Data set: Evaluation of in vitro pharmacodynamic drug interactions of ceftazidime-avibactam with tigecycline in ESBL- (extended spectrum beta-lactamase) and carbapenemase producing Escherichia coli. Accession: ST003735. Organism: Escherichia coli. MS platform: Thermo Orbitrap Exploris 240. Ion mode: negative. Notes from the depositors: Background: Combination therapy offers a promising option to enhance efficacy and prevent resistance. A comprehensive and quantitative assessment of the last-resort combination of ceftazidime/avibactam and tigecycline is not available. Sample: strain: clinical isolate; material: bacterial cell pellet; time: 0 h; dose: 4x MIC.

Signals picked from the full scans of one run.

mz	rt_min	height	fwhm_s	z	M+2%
213.0897	0.42	3.7e5	12	-	-
116.0256	0.42	3.7e5	3	-	-
173.0835	0.42	3.5e5	13	1	-
144.0569	0.42	3.4e5	6	-	-
134.0726	0.42	3.3e5	6	-	-
96.0568	0.42	3.3e5	4	-	-
200.0945	0.42	3.1e5	10	-	-
175.0628	0.42	3.0e5	13	-	-
161.0835	0.42	2.9e5	6	-	-
183.0679	0.42	2.8e5	6	-	-
184.0631	0.42	2.6e5	6	-	-
162.0675	0.42	2.6e5	10	-	-
146.0726	0.42	2.6e5	4	-	-
177.0784	0.42	2.5e5	13	-	-
189.0785	0.42	2.5e5	12	-	-
108.0205	0.42	2.4e5	9	-	-
108.0569	0.42	2.3e5	11	-	-
212.0944	0.42	2.3e5	4	-	-
149.0471	0.42	2.2e5	9	-	-
196.0632	0.42	1.9e5	4	-	-
187.0628	0.42	1.9e5	12	-	-
190.0737	0.42	1.8e5	6	-	-
121.0409	0.42	1.8e5	4	-	-
188.0944	0.42	1.8e5	6	-	-
202.0737	0.42	1.7e5	13	-	-
81.0459	0.42	1.7e5	16	-	-
252.1006	0.42	1.5e5	6	-	-
156.0570	0.42	1.5e5	12	-	-
228.0894	0.42	1.5e5	10	-	-
239.1053	0.42	1.5e5	13	-	-
243.1002	0.42	1.4e5	6	-	-
160.0631	0.42	1.4e5	9	-	-
174.0788	0.42	1.3e5	13	-	-
137.0359	0.42	1.3e5	11	-	-
158.0726	0.42	1.3e5	6	-	-
182.0476	0.42	1.3e5	4	-	-
227.1054	0.42	1.3e5	13	-	-
173.0471	0.42	1.3e5	13	-	-
117.0208	0.42	1.2e5	3	-	-
211.0740	0.42	1.2e5	6	-	-
204.0893	0.42	1.2e5	11	-	-
142.0413	0.42	1.2e5	4	-	-
224.0944	0.42	1.1e5	6	-	-
201.0785	0.42	1.1e5	13	-	-
155.0366	0.42	1.1e5	3	-	-
89.0146	0.42	1.1e5	9	-	-
251.1054	0.42	1.1e5	7	-	-
203.0941	0.42	1.0e5	5	-	-
188.0581	0.42	1.0e5	18	-	-
139.0515	0.42	1.0e5	4	-	-
164.0832	0.42	1.0e5	9	-	-
125.0359	0.42	9.8e4	17	-	-
191.0941	0.42	9.6e4	12	-	-
174.0676	0.42	9.5e4	6	-	-
180.0781	0.42	9.2e4	13	-	-
146.0362	0.42	8.7e4	16	-	-
94.0412	0.42	8.6e4	4	-	-
201.0896	0.42	8.3e4	10	-	-
93.0459	0.42	8.3e4	11	-	-
230.1050	0.42	8.3e4	12	-	-
229.0845	0.43	8.9e4	3	-	-
225.0897	0.48	3.5e5	4	-	-
185.0835	0.48	2.8e5	6	-	-
210.0788	0.48	2.7e5	4	-	-
223.0740	0.48	1.5e5	3	-	-
169.0523	0.48	1.5e5	6	-	-
158.0475	0.48	1.4e5	17	-	-
178.0625	0.48	1.0e5	13	-	-
199.0740	0.48	1.0e5	12	-	-
255.1003	0.48	9.3e4	10	-	-
61.0182	0.57	2.0e6	2	-	-
171.8321	0.57	2.7e5	11	-	-
61.0182	0.59	1.9e6	3	-	-
123.9023	0.60	1.7e5	12	-	-
141.0171	0.61	6.2e5	10	-	-
182.0475	0.61	1.0e5	4	-	-
238.0849	0.61	8.0e4	5	-	-
146.9662	0.66	2.4e5	28	-	-
163.9085	0.66	1.4e5	4	-	-
136.8634	0.66	1.2e5	6	-	-
683.5406	0.67	1.2e6	4	1	17
70.9495	0.67	5.4e5	3	-	-
352.2135	0.67	2.6e5	6	-	-
171.8321	0.67	2.4e5	4	-	-
65.0146	0.68	2.3e6	7	-	-
609.5576	0.68	1.9e6	4	1	17
581.5264	0.68	1.8e6	4	1	18
313.0788	0.68	1.7e6	7	-	-
70.8380	0.68	1.3e6	3	-	-
145.0521	0.68	1.1e6	2	-	-
569.4727	0.68	1.1e6	4	1	-
726.5586	0.68	1.0e6	4	-	-
66.1720	0.68	9.9e5	2	-	-
489.2778	0.68	9.8e5	4	1	-
132.0569	0.68	9.4e5	3	-	-
120.0569	0.68	8.4e5	2	-	-
294.1793	0.68	7.8e5	5	-	-
705.5975	0.68	7.7e5	3	1	-
571.4971	0.68	7.0e5	3	1	-
147.0678	0.68	5.9e5	4	-	-
598.5167	0.68	4.7e5	4	-	-
148.0518	0.68	4.1e5	4	-	-
626.5473	0.68	4.0e5	4	-	-
578.5266	0.68	3.6e5	4	-	-
606.5579	0.68	3.2e5	4	-	-
144.0569	0.68	3.0e5	3	-	-
315.0757	0.68	2.7e5	4	-	-
563.5524	0.68	2.4e5	2	-	-
553.4954	0.68	2.1e5	2	-	-
701.5298	0.69	2.0e6	3	1	-
727.5655	0.69	1.6e6	4	1	-
435.4212	0.69	1.0e6	4	1	-
471.4423	0.69	8.5e5	3	1	-
443.2479	0.69	8.2e5	3	-	-
625.5050	0.69	7.3e5	4	1	-
338.3068	0.69	6.9e5	3	-	-
549.5255	0.69	6.9e5	4	-	-
328.2860	0.69	6.8e5	3	-	-
384.3490	0.69	6.7e5	3	-	-
539.4799	0.69	6.7e5	4	1	-
555.5361	0.69	6.3e5	4	-	-
527.4683	0.69	6.0e5	3	-	-
352.3226	0.69	5.8e5	4	-	-
505.4991	0.69	5.7e5	4	-	-
513.4890	0.69	5.5e5	3	-	-
653.5354	0.69	5.5e5	2	-	-
443.4110	0.69	5.2e5	3	-	-
661.4389	0.69	5.0e5	2	-	-
412.3802	0.69	5.0e5	4	-	-
297.0472	0.69	4.8e5	7	-	-
485.4579	0.69	4.6e5	4	-	-
519.5146	0.69	4.6e5	4	-	-
725.5513	0.69	4.6e5	3	-	-
314.0778	0.69	4.5e5	5	-	-
487.4372	0.69	4.4e5	3	-	-
441.3955	0.69	4.3e5	4	-	-
529.4839	0.69	3.8e5	2	-	-
444.3697	0.69	3.8e5	2	-	-
609.5217	0.69	3.6e5	4	-	-
521.4938	0.69	3.3e5	3	-	-
569.5515	0.69	3.0e5	2	-	-
513.4529	0.69	3.0e5	3	-	-
483.4423	0.69	3.0e5	4	-	-
848.5338	0.69	2.9e5	3	-	-
541.4472	0.69	2.8e5	2	-	-
511.4481	0.69	2.8e5	3	-	-
639.6288	0.69	2.7e5	2	-	-
525.4890	0.69	2.7e5	2	-	-
527.5048	0.69	2.6e5	4	-	-
680.5402	0.69	2.6e5	3	-	-
427.4164	0.69	2.5e5	2	-	-
563.5769	0.69	2.4e5	2	-	-
150.0675	0.69	2.4e5	2	-	-
599.4894	0.69	2.3e5	2	-	-
501.4528	0.69	2.2e5	4	-	-
497.4218	0.69	2.1e5	2	-	-
577.5933	0.70	2.3e6	4	1	10
310.2754	0.70	2.3e6	4	1	-
507.5149	0.70	2.2e6	4	1	-
428.3751	0.70	2.1e6	4	1	-
533.5305	0.70	2.0e6	4	1	24
351.3273	0.70	1.6e6	4	1	-
549.5617	0.70	1.6e6	4	1	-
575.5773	0.70	1.4e6	4	1	-
393.3746	0.70	1.0e6	4	1	-
396.2189	0.70	1.0e6	4	1	-
591.6086	0.70	1.0e6	3	1	-
379.3588	0.70	9.7e5	4	-	-
437.4368	0.70	9.1e5	4	-	-
421.4058	0.70	8.5e5	4	-	-
463.4524	0.70	7.6e5	3	-	-
223.1342	0.70	7.2e5	5	-	-
442.3906	0.70	6.5e5	3	-	-
485.4216	0.70	6.3e5	4	-	-
296.2596	0.70	6.2e5	4	-	-
617.6241	0.70	6.2e5	4	1	-
443.3748	0.70	6.1e5	3	-	-
507.4786	0.70	6.0e5	4	1	-
414.3595	0.70	5.9e5	4	-	-
633.6554	0.70	5.8e5	4	1	-
313.2863	0.70	5.7e5	4	-	-
401.3641	0.70	5.4e5	4	-	-
351.2337	0.70	5.3e5	5	-	-
429.3954	0.70	5.1e5	4	-	-
501.4165	0.70	4.8e5	4	-	-
521.5305	0.70	4.7e5	4	-	-
459.3696	0.70	4.2e5	4	-	-
471.4060	0.70	3.9e5	3	-	-
429.3591	0.70	3.8e5	4	-	-
597.5824	0.70	3.7e5	4	-	-
481.4264	0.70	3.6e5	2	-	-
399.3486	0.70	3.5e5	4	-	-
591.5720	0.70	3.5e5	4	-	-
415.3437	0.70	3.5e5	3	-	-
457.2963	0.70	3.4e5	4	-	-
369.3493	0.70	3.4e5	2	-	-
426.3595	0.70	3.4e5	3	-	-
459.4061	0.70	3.3e5	4	-	-
525.4528	0.70	3.3e5	4	-	-
445.3900	0.70	3.3e5	4	-	-
553.5207	0.70	3.2e5	3	-	-
483.4058	0.70	3.1e5	3	-	-
181.0873	0.70	3.0e5	3	-	-
379.3226	0.70	2.9e5	3	-	-
487.4012	0.70	2.8e5	3	-	-
395.2632	0.70	2.8e5	4	-	-
585.5103	0.70	2.6e5	3	-	-
561.5616	0.70	2.4e5	4	-	-
455.3748	0.70	2.2e5	4	-	-
406.2355	0.71	2.1e6	4	1	-
157.1236	0.71	1.9e6	5	-	-
194.9061	0.71	1.9e6	6	-	-
417.3229	0.71	1.9e6	4	1	-
395.3901	0.71	1.4e6	4	1	-
372.3126	0.71	1.4e6	4	-	-
619.6398	0.71	1.4e6	3	1	-
155.0020	0.71	9.6e5	19	-	-
423.3851	0.71	9.4e5	5	1	-
465.4319	0.71	8.2e5	4	-	-
415.3072	0.71	7.3e5	4	-	-
386.3283	0.71	7.1e5	3	-	-
359.3172	0.71	6.6e5	5	-	-
477.4681	0.71	6.5e5	4	1	-
428.3387	0.71	6.2e5	3	-	-
412.3441	0.71	5.9e5	6	-	-
167.0716	0.71	5.7e5	4	-	-
675.7021	0.71	5.4e5	3	-	-
396.3488	0.71	5.2e5	2	-	-
387.3488	0.71	5.0e5	4	-	-
479.4838	0.71	4.7e5	4	-	-
662.6896	0.71	4.6e5	3	-	-
247.1705	0.71	4.6e5	3	-	-
659.6707	0.71	4.5e5	2	-	-
445.3539	0.71	4.5e5	3	-	-
357.3018	0.71	4.4e5	4	-	-
417.3593	0.71	4.3e5	3	-	-
343.3221	0.71	4.0e5	3	-	-
385.3328	0.71	3.7e5	3	-	-
400.3438	0.71	3.6e5	4	-	-
437.4006	0.71	3.5e5	3	-	-
441.3590	0.71	3.3e5	4	-	-
410.3283	0.71	3.1e5	2	-	-
413.3276	0.71	3.1e5	3	-	-
282.2441	0.71	3.0e5	4	-	-
91.0221	0.71	3.0e5	6	-	-
457.3540	0.71	2.9e5	4	-	-
200.0944	0.71	2.8e5	4	-	-
385.3691	0.71	2.8e5	3	-	-
589.5928	0.71	2.4e5	4	-	-
431.3747	0.71	2.2e5	2	-	-
481.3904	0.71	1.8e5	3	-	-
353.3430	0.72	2.2e6	5	1	-
131.0365	0.72	2.1e6	3	-	-
124.0518	0.72	1.9e6	3	-	-
107.0364	0.72	1.8e6	4	-	-
714.5788	0.72	1.4e6	3	1	-
389.2916	0.72	1.3e6	4	-	-
381.3382	0.72	1.1e6	4	1	-
320.1619	0.72	1.0e6	4	-	-
68.0142	0.72	9.8e5	5	-	-
417.2512	0.72	9.3e5	4	-	-
401.3279	0.72	8.3e5	4	-	-
437.2411	0.72	8.1e5	7	-	-
133.0521	0.72	7.8e5	4	-	-
700.5634	0.72	7.5e5	5	-	-
118.0412	0.72	7.2e5	4	-	-
130.0413	0.72	7.0e5	4	-	-
661.6868	0.72	6.2e5	4	-	-
408.2064	0.72	6.1e5	2	-	-
375.3122	0.72	4.3e5	4	-	-
387.2759	0.72	4.2e5	3	-	-
110.0361	0.72	4.0e5	4	-	-
195.9060	0.72	3.8e5	4	-	-
453.2360	0.72	3.2e5	3	-	-
453.3954	0.73	2.1e6	4	1	-
408.2147	0.73	1.3e6	6	1	-
388.2251	0.73	8.6e5	6	-	-
281.2125	0.73	7.3e5	6	-	-
262.1813	0.73	6.9e5	4	-	-
317.2700	0.73	6.4e5	4	-	-
246.1503	0.73	6.2e5	4	-	-
235.1340	0.73	5.2e5	3	-	-
703.7331	0.73	5.2e5	3	-	-
359.2809	0.73	4.8e5	3	-	-
435.2253	0.73	4.6e5	6	-	-
371.2811	0.73	3.8e5	4	-	-
389.2334	0.73	2.9e5	3	-	-
309.2802	0.74	2.0e6	6	1	-
349.2423	0.74	1.9e6	4	1	-
295.2644	0.74	1.8e6	6	1	-
167.1444	0.74	1.3e6	4	-	-
367.2321	0.74	1.2e6	5	-	-
656.5006	0.74	1.1e6	4	1	-
298.1662	0.74	9.7e5	4	-	-
425.3645	0.74	7.6e5	4	-	-
595.5673	0.74	6.7e5	6	-	-
404.2200	0.74	5.2e5	3	-	-
439.3799	0.74	4.5e5	5	-	-
609.5828	0.74	4.4e5	6	-	-
351.2908	0.74	3.3e5	8	-	-
315.2543	0.74	3.2e5	8	-	-
761.4973	0.75	2.3e6	2	-	-
700.4364	0.75	2.0e6	3	-	-
239.1655	0.75	1.4e6	5	-	-
353.3067	0.75	1.3e6	6	-	-
787.5130	0.75	1.3e6	4	-	-
377.2372	0.75	1.3e6	3	-	-
426.2171	0.75	1.0e6	3	-	-
489.3255	0.75	7.4e5	4	-	-
154.0637	0.75	5.1e5	2	-	-
341.3065	0.75	4.4e5	6	-	-
395.3540	0.75	3.6e5	6	-	-
403.2889	0.75	3.3e5	6	-	-
351.2214	0.76	2.2e6	4	-	-
353.2009	0.76	2.0e6	3	-	-
469.2844	0.76	2.0e6	2	-	-
567.5362	0.76	2.0e6	4	1	-
249.1499	0.76	1.6e6	3	-	-
337.1847	0.76	1.5e6	2	-	-
397.2271	0.76	1.4e6	3	-	-
116.9287	0.76	1.2e6	2	-	-
254.1400	0.76	1.1e6	4	-	-
240.0596	0.76	1.1e6	3	-	-
565.5204	0.76	1.1e6	5	-	-
70.8168	0.76	9.8e5	4	-	-
177.0923	0.76	5.9e5	6	-	-
355.3223	0.76	5.3e5	5	-	-
314.1615	0.76	4.8e5	4	-	-
225.1499	0.76	4.6e5	6	-	-
227.1290	0.76	3.9e5	7	-	-
74.0327	0.76	3.0e5	13	-	-
191.1080	0.77	1.5e6	3	-	-
63.8088	0.77	1.1e6	3	-	-
120.9014	0.77	9.6e5	8	-	-
275.2228	0.77	8.5e5	6	-	-
199.1341	0.77	8.3e5	4	-	-
441.2533	0.77	5.7e5	3	-	-
345.2289	0.77	3.7e5	8	-	-
511.4735	0.78	1.7e6	4	1	-
537.4890	0.78	1.5e6	4	-	-
509.4580	0.78	1.3e6	4	1	-
179.1080	0.78	6.3e5	6	-	-
137.0246	0.78	5.9e5	3	-	-
197.1185	0.78	3.8e5	7	-	-
169.0872	0.79	1.0e6	4	-	-
233.0821	0.79	9.8e5	4	-	-
628.4694	0.79	9.4e5	4	-	-
325.2751	0.79	7.7e5	6	-	-
323.1689	0.79	5.1e5	4	-	-
287.1868	0.79	4.4e5	6	-	-
283.1553	0.79	4.2e5	4	-	-
201.0140	0.80	1.4e6	3	-	-
771.5176	0.80	1.1e6	9	-	-
79.9438	0.80	9.1e5	3	-	-
249.1862	0.80	8.8e5	4	-	-
99.0452	0.80	5.2e5	8	-	-
303.1815	0.80	4.1e5	6	-	-
275.2018	0.80	3.4e5	5	-	-
251.2019	0.81	1.4e6	5	-	-
211.1705	0.81	1.1e6	5	1	-
247.1705	0.81	7.1e5	6	-	-
776.5465	0.81	6.0e5	3	1	-
283.3316	0.81	4.1e5	4	-	-
251.1292	0.81	3.8e5	4	-	-
743.4868	0.82	1.0e6	9	1	-
731.4864	0.82	1.0e6	6	-	-
277.1846	0.82	8.0e5	4	-	-
295.2280	0.82	7.9e5	6	1	-
283.2281	0.82	6.4e5	6	-	-
705.4708	0.82	6.0e5	8	1	-
790.5318	0.82	6.0e5	9	-	-
240.1324	0.82	5.4e5	5	-	-
261.1498	0.82	4.7e5	3	-	-
85.9490	0.82	3.7e5	5	-	-
363.2396	0.82	3.2e5	6	-	-
313.2750	0.82	3.1e5	4	-	-
347.2082	0.82	2.6e5	5	-	-
722.5065	0.83	1.7e6	9	1	-
83.0584	0.83	1.1e6	6	-	-
759.5176	0.83	9.8e5	8	1	-
82.8345	0.83	8.8e5	9	-	-
761.5327	0.83	6.8e5	6	1	-
772.5210	0.83	6.3e5	7	-	-
223.1705	0.83	4.7e5	4	-	-
421.2452	0.83	4.3e5	7	-	-
83.1699	0.83	3.6e5	10	-	-
707.4865	0.83	3.6e5	6	-	-
82.9458	0.83	2.9e5	3	-	-
311.2231	0.83	2.9e5	6	-	-
76.8292	0.83	2.1e5	4	-	-
257.1760	0.83	1.7e5	5	-	-
665.4398	0.84	2.3e6	5	1	9
79.9438	0.84	2.1e6	8	-	-
255.1969	0.84	1.6e6	4	1	-
299.2593	0.84	1.5e6	4	1	-
155.0716	0.84	1.4e6	4	-	-
663.4239	0.84	9.4e5	4	1	-
80.0553	0.84	5.9e5	9	-	-
285.1345	0.84	4.9e5	3	-	-
733.4680	0.84	4.8e5	8	1	-
